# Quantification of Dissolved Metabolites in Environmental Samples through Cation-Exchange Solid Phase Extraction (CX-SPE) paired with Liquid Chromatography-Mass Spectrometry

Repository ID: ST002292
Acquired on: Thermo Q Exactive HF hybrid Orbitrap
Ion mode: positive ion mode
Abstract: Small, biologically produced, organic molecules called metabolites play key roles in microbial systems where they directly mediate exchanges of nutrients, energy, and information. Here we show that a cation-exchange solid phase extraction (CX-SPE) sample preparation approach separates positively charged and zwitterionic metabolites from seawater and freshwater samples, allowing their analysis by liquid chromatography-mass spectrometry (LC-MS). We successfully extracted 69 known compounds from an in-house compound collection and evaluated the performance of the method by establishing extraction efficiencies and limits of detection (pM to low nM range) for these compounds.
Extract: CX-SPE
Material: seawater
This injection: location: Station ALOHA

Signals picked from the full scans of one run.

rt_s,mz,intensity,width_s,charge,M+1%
120,125.096,4.6e4,8,-,-
121,291.137,7.7e4,7,-,-
121,231.048,5.6e4,6,-,-
121,143.107,5.5e4,5,-,-
121,118.123,5.3e4,24,-,-
121,136.039,5.3e4,8,-,-
122,167.107,1.6e5,10,-,-
122,440.045,1.5e5,5,-,-
122,185.118,8.1e4,6,-,-
122,457.072,7.0e4,4,-,-
122,177.102,6.8e4,12,-,-
122,203.071,6.6e4,11,-,-
122,133.101,5.2e4,9,-,-
122,134.097,4.6e4,20,-,-
122,263.074,4.1e4,4,-,-
122,126.066,4.0e4,20,-,-
122,285.181,1.4e5,33,-,-
122,248.186,1.2e5,8,-,-
122,445.000,1.0e5,5,-,-
122,429.279,9.3e4,24,-,-
122,446.260,9.0e4,8,-,-
122,332.164,8.8e4,4,-,-
122,536.210,7.7e4,5,-,-
122,157.134,7.0e4,18,-,-
122,260.960,6.8e4,5,-,-
122,381.238,6.1e4,20,-,-
122,466.982,6.0e4,5,-,-
122,415.211,5.4e4,21,-,-
122,316.176,5.2e4,14,-,-
122,296.171,4.9e4,6,-,-
122,228.233,4.8e4,16,-,-
122,280.120,4.6e4,7,-,-
122,93.070,4.6e4,5,-,-
122,140.986,4.0e4,10,-,-
123,313.176,1.1e5,416,-,-
123,224.071,8.0e4,6,-,-
123,158.154,3.5e4,8,-,-
124,456.074,9.9e4,8,-,-
124,298.155,9.4e4,6,-,-
124,302.211,8.2e4,18,-,-
124,199.116,4.6e4,5,-,-
125,470.371,1.2e5,15,-,-
125,233.128,9.7e4,12,-,-
125,157.043,8.0e4,10,-,-
125,256.191,6.2e4,9,-,-
125,170.081,5.6e4,5,-,-
125,311.139,4.0e4,8,-,-
125,401.248,3.7e4,6,-,-
126,127.021,1.6e5,6,-,-
126,274.202,4.9e4,4,-,-
126,201.095,4.1e4,5,-,-
126,181.134,3.6e4,7,-,-
126,135.102,3.4e4,4,-,-
126,133.064,3.4e4,8,-,-
126,252.196,3.2e4,6,-,-
128,143.118,1.5e5,8,-,-
128,288.196,1.4e5,15,-,-
128,402.234,1.3e5,8,-,-
128,411.177,8.4e4,11,-,-
128,134.071,8.1e4,12,-,-
128,431.385,6.9e4,47,-,-
128,257.165,6.3e4,23,-,-
128,274.212,5.6e4,5,-,-
128,252.144,4.8e4,4,-,-
128,396.395,4.5e4,9,-,-
128,298.176,3.8e4,9,-,-
129,133.086,1.4e5,7,-,-
129,177.112,9.2e4,7,-,-
129,145.076,6.2e4,9,-,-
129,97.065,5.4e4,26,-,-
129,413.988,5.3e4,19,-,-
129,65.027,4.2e4,14,-,-
130,105.045,1.3e5,37,-,-
130,174.185,1.3e5,10,-,-
130,353.124,1.2e5,16,-,-
130,442.058,9.6e4,6,-,-
130,340.260,9.4e4,12,-,-
130,134.060,5.2e4,5,-,-
130,122.072,5.0e4,21,-,-
130,370.963,3.9e4,9,-,-
131,271.997,1.0e5,6,-,-
131,168.066,5.4e4,8,-,-
131,290.117,5.2e4,4,-,-
131,200.107,4.6e4,4,-,-
131,186.185,4.2e4,6,-,-
132,214.126,7.4e4,38,-,-
132,331.144,6.8e4,4,-,-
132,183.149,4.5e4,5,-,-
132,107.061,4.4e4,11,-,-
132,123.056,3.8e4,5,-,-
133,239.016,1.6e5,5,-,-
133,163.087,8.3e4,12,-,-
133,122.060,6.6e4,12,-,-
133,161.071,6.0e4,9,-,-
134,151.087,1.2e5,24,-,-
134,204.066,8.3e4,8,-,-
134,225.160,7.6e4,4,-,-
134,143.073,7.3e4,9,-,-
134,272.102,6.3e4,8,-,-
134,300.217,5.9e4,9,-,-
135,296.186,1.4e5,9,-,-
135,300.265,1.3e5,4,-,-
135,222.076,1.3e5,7,-,-
135,132.102,1.3e5,7,-,-
135,284.197,8.9e4,28,-,-
135,228.173,8.5e4,6,-,-
135,120.081,7.7e4,10,-,-
135,167.118,6.8e4,12,-,-
135,258.113,6.7e4,26,-,-
135,163.076,6.2e4,26,-,-
135,230.081,5.7e4,6,-,-
135,221.129,4.6e4,9,-,-
135,84.081,4.5e4,69,-,-
136,234.113,1.6e5,8,-,-
136,198.113,1.6e5,6,-,-
136,266.139,1.6e5,6,-,-
136,214.144,1.6e5,7,-,-
136,91.055,1.6e5,49,-,-
136,230.139,1.6e5,6,-,-
136,98.061,1.6e5,6,-,-
136,139.087,1.5e5,20,-,-
136,363.238,1.5e5,4,-,-
136,172.097,1.5e5,6,-,-
136,264.123,1.4e5,6,-,-
136,224.092,1.4e5,7,-,-
136,164.071,1.4e5,7,-,-
136,228.160,1.3e5,6,-,-
136,180.066,1.3e5,8,-,-
136,207.066,1.2e5,5,-,-
136,242.175,1.2e5,6,-,-
136,242.139,1.2e5,7,-,-
136,150.092,1.2e5,8,-,-
136,184.097,1.1e5,7,-,-
136,294.134,1.1e5,7,-,-
136,169.097,1.1e5,8,-,-
136,193.098,1.1e5,8,-,-
136,236.092,1.0e5,6,-,-
136,183.113,1.0e5,12,-,-
136,169.068,1.0e5,6,-,-
136,276.123,9.8e4,7,-,-
136,159.113,9.7e4,6,-,-
136,226.108,9.7e4,8,-,-
136,237.123,9.6e4,7,-,-
136,281.150,9.5e4,7,-,-
136,250.107,9.5e4,7,-,-
136,235.108,9.2e4,7,-,-
136,270.170,9.2e4,8,-,-
136,127.087,9.1e4,59,-,-
136,256.155,9.1e4,6,-,-
136,296.150,9.1e4,7,-,-
136,225.124,9.0e4,7,-,-
136,209.129,9.0e4,7,-,-
136,141.102,8.8e4,7,-,-
136,153.102,8.6e4,8,-,-
136,265.119,8.5e4,4,-,-
136,205.097,8.5e4,7,-,-
136,262.108,8.3e4,7,-,-
136,219.113,8.3e4,19,-,-
136,195.077,8.1e4,7,-,-
136,253.119,7.9e4,4,-,-
136,279.134,7.9e4,5,-,-
136,244.155,7.9e4,9,-,-
136,288.123,7.8e4,6,-,-
136,316.197,7.7e4,5,-,-
136,248.092,7.5e4,7,-,-
136,265.155,7.5e4,7,-,-
136,284.150,7.3e4,9,-,-
136,280.119,7.3e4,5,-,-
136,157.097,7.2e4,16,-,-
136,191.070,7.2e4,5,-,-
136,189.055,7.1e4,7,-,-
136,310.165,7.0e4,8,-,-
136,274.108,6.7e4,6,-,-
136,186.092,6.6e4,6,-,-
136,263.139,6.5e4,7,-,-
136,223.144,6.5e4,28,-,-
136,258.134,6.3e4,4,-,-
136,207.113,6.1e4,7,-,-
136,308.150,6.1e4,13,-,-
136,318.134,6.1e4,6,-,-
136,298.165,6.0e4,9,-,-
136,209.093,6.0e4,6,-,-
136,293.150,5.9e4,6,-,-
136,234.149,5.9e4,8,-,-
136,320.150,5.9e4,8,-,-
136,312.181,5.8e4,6,-,-
136,155.082,5.6e4,19,-,-
136,149.071,5.6e4,12,-,-
136,221.092,5.3e4,6,-,-
136,179.118,5.2e4,15,-,-
136,185.129,5.1e4,17,-,-
136,322.202,4.9e4,8,-,-
136,295.165,4.9e4,21,-,-
136,283.165,4.7e4,16,-,-
137,182.081,1.6e5,6,-,-
137,181.097,1.5e5,8,-,-
137,223.108,1.5e5,5,-,-
137,380.174,1.4e5,11,-,-
137,135.097,1.4e5,12,-,-
137,280.155,1.4e5,7,-,-
137,246.170,1.4e5,4,-,-
137,176.071,1.4e5,6,-,-
137,249.124,1.1e5,8,-,-
137,163.098,1.1e5,8,-,-
137,174.113,1.1e5,6,-,-
137,253.155,9.5e4,6,-,-
137,216.123,9.4e4,7,-,-
137,394.189,9.3e4,8,-,-
137,170.081,9.0e4,7,-,-
137,192.066,8.9e4,6,-,-
137,82.066,8.5e4,7,-,-
137,71.061,8.2e4,25,-,-
137,167.082,8.1e4,9,-,-
137,267.134,7.9e4,10,-,-
137,211.108,7.8e4,8,-,-
137,190.050,7.6e4,248,-,-
137,106.066,7.3e4,11,-,-
137,251.139,7.2e4,27,-,-
137,229.118,6.9e4,30,-,-
137,358.165,6.6e4,4,-,-
137,232.155,6.2e4,4,-,-
137,348.181,6.0e4,9,-,-
137,101.080,5.9e4,6,-,-
137,197.092,5.6e4,5,-,-
137,324.181,5.5e4,4,-,-
137,332.149,5.5e4,7,-,-
137,147.055,5.3e4,11,-,-
137,292.118,4.6e4,8,-,-
138,599.402,8.2e4,5,-,-
138,192.096,8.1e4,5,-,-
138,233.186,1.1e5,6,-,-
138,245.113,3.8e4,17,-,-
139,246.181,1.2e5,6,-,-
139,142.032,3.6e4,10,-,-
139,107.050,3.2e4,36,-,-
139,139.018,2.8e4,18,-,-
140,422.185,9.4e4,29,-,-
140,89.108,9.2e4,35,-,-
140,149.082,5.4e4,12,-,-
140,143.118,3.4e4,36,-,-
140,324.123,3.1e4,8,-,-
140,226.211,2.9e4,29,-,-
140,168.066,2.9e4,19,-,-
141,656.254,9.2e4,20,1,37
141,336.147,9.0e4,20,-,-
141,316.064,8.5e4,13,-,-
141,230.248,5.9e4,34,-,-
141,613.246,5.6e4,19,-,-
141,315.301,3.2e4,25,-,-
141,154.098,3.1e4,20,-,-
142,113.091,9.8e4,36,-,-
142,140.118,3.8e4,31,-,-
142,119.061,2.7e4,7,-,-
143,578.275,6.7e4,21,-,-
143,425.179,5.1e4,27,-,-
143,396.169,4.9e4,28,-,-
143,447.161,4.6e4,27,-,-
143,180.160,2.9e4,6,-,-
143,150.113,2.8e4,16,-,-
143,261.160,2.6e4,15,-,-
143,227.319,2.5e4,7,-,-
144,128.954,1.5e5,34,-,-
144,339.621,7.1e4,29,-,-
144,382.201,3.4e4,26,-,-
144,550.709,3.3e4,7,-,-
144,252.138,3.0e4,26,-,-
144,344.228,2.9e4,25,-,-
144,410.184,2.6e4,18,-,-
144,131.118,2.2e4,7,-,-
145,117.114,1.4e5,36,-,-
145,112.062,6.2e4,14,-,-
145,123.056,5.2e4,43,-,-
145,503.124,5.1e4,28,-,-
145,156.077,5.0e4,35,-,-
145,120.056,4.5e4,14,-,-
145,461.139,4.5e4,12,-,-
145,329.280,4.2e4,29,-,-
145,133.064,4.0e4,10,-,-
145,385.197,4.0e4,11,-,-
145,144.081,3.5e4,18,-,-
145,467.147,3.5e4,24,-,-
145,163.087,3.3e4,27,-,-
145,134.097,3.2e4,20,-,-
145,96.058,3.2e4,16,-,-
145,269.128,2.7e4,10,-,-
145,215.103,2.6e4,33,-,-
145,139.098,2.6e4,5,-,-
145,137.108,2.6e4,13,-,-
145,120.066,2.6e4,27,-,-
145,505.120,2.3e4,12,-,-
145,175.098,2.0e4,7,-,-
146,107.061,6.7e4,29,-,-
146,438.180,4.9e4,11,-,-
146,120.081,3.1e4,34,-,-
146,61.062,2.4e4,20,-,-
146,102.055,2.4e4,9,-,-
146,161.096,1.8e4,8,-,-
147,96.056,5.8e4,16,-,-
147,158.081,3.8e4,40,-,-
147,102.067,3.2e4,27,-,-
147,275.278,2.7e4,7,-,-
148,195.088,3.5e4,22,-,-
148,110.080,2.8e4,23,-,-
149,258.170,1.0e5,17,-,-
150,420.121,8.8e4,33,-,-
150,91.095,3.7e4,53,-,-
150,398.125,3.5e4,30,-,-
150,84.045,2.7e4,12,-,-
150,179.064,2.5e4,17,-,-
150,141.114,2.3e4,15,-,-
150,300.069,2.1e4,13,-,-
150,131.082,2.1e4,8,-,-
150,97.048,2.1e4,8,-,-
150,211.108,2.0e4,6,-,-
150,194.129,2.0e4,10,-,-
150,216.067,1.9e4,5,-,-
151,126.078,3.8e4,42,-,-
151,256.176,3.2e4,33,-,-
151,251.223,2.2e4,18,-,-
151,156.138,1.8e4,21,-,-
151,95.050,2.3e4,22,-,-
151,179.118,2.3e4,11,-,-
151,524.217,2.2e4,15,-,-
151,238.144,1.8e4,9,-,-
152,62.983,1.4e5,35,-,-
152,107.071,2.7e4,30,-,-
152,227.314,2.3e4,7,-,-
152,211.295,2.3e4,6,-,-
152,105.074,2.0e4,5,-,-
153,128.082,5.7e4,37,-,-
153,474.145,2.2e4,8,-,-
153,202.108,1.8e4,9,-,-
154,203.184,1.3e5,21,-,-
154,212.033,1.1e5,36,-,-
154,286.118,8.5e4,22,-,-
154,323.057,3.7e4,33,-,-
154,213.976,3.7e4,20,-,-
154,158.097,3.2e4,34,-,-
154,550.709,3.2e4,11,-,-
154,294.952,2.9e4,25,-,-
154,680.481,2.4e4,12,-,-
154,277.155,2.1e4,8,-,-
154,85.040,2.0e4,12,-,-
155,166.975,5.9e4,32,-,-
155,103.095,2.3e4,5,-,-
155,246.134,1.8e4,9,-,-
156,446.168,8.1e4,31,-,-
156,405.200,5.8e4,31,-,-
156,162.055,4.6e4,23,-,-
156,297.181,3.4e4,13,-,-
156,383.134,3.4e4,13,-,-
156,355.103,3.0e4,27,-,-
156,425.064,3.0e4,11,-,-
156,185.129,2.7e4,17,-,-
156,279.159,2.6e4,21,-,-
156,283.175,2.5e4,9,-,-
156,411.261,2.3e4,7,-,-
156,226.054,2.0e4,7,-,-
156,222.149,2.0e4,7,-,-
157,310.046,9.6e4,285,-,-
157,115.095,2.0e4,10,-,-
157,164.093,1.9e4,9,-,-
158,184.097,2.4e4,19,-,-
159,84.045,2.4e4,15,-,-
159,135.067,2.1e4,7,-,-
160,105.045,1.0e5,8,-,-
161,312.276,4.1e4,36,-,-
161,91.051,3.6e4,35,-,-
161,313.996,3.5e4,24,-,-
161,131.163,3.0e4,21,-,-
161,216.095,2.5e4,22,-,-
161,358.163,2.3e4,13,-,-
161,89.080,1.9e4,15,-,-
162,149.060,1.8e4,6,-,-
162,228.160,1.8e4,6,-,-
163,256.059,5.2e4,31,-,-
163,155.087,2.9e4,29,-,-
163,166.123,2.0e4,9,-,-
163,123.081,2.0e4,6,-,-
164,146.060,1.2e5,19,-,-
164,292.036,8.4e4,30,-,-
164,223.977,5.1e4,189,-,-
164,275.278,4.0e4,43,-,-
164,253.191,3.8e4,25,-,-
164,505.121,3.7e4,5,-,-
164,722.510,3.3e4,59,-,-
164,236.082,2.9e4,32,-,-
164,294.033,2.9e4,28,-,-
164,139.098,2.5e4,13,-,-
164,208.170,2.5e4,11,-,-
164,78.956,2.2e4,18,-,-
164,407.050,2.2e4,29,-,-
164,167.045,2.0e4,14,-,-
164,196.133,1.8e4,7,-,-
164,371.229,1.7e4,8,-,-
165,141.037,5.0e4,32,-,-
165,114.067,2.7e4,13,-,-
165,88.051,2.7e4,33,-,-
165,126.086,2.5e4,14,-,-
165,144.928,2.4e4,19,-,-
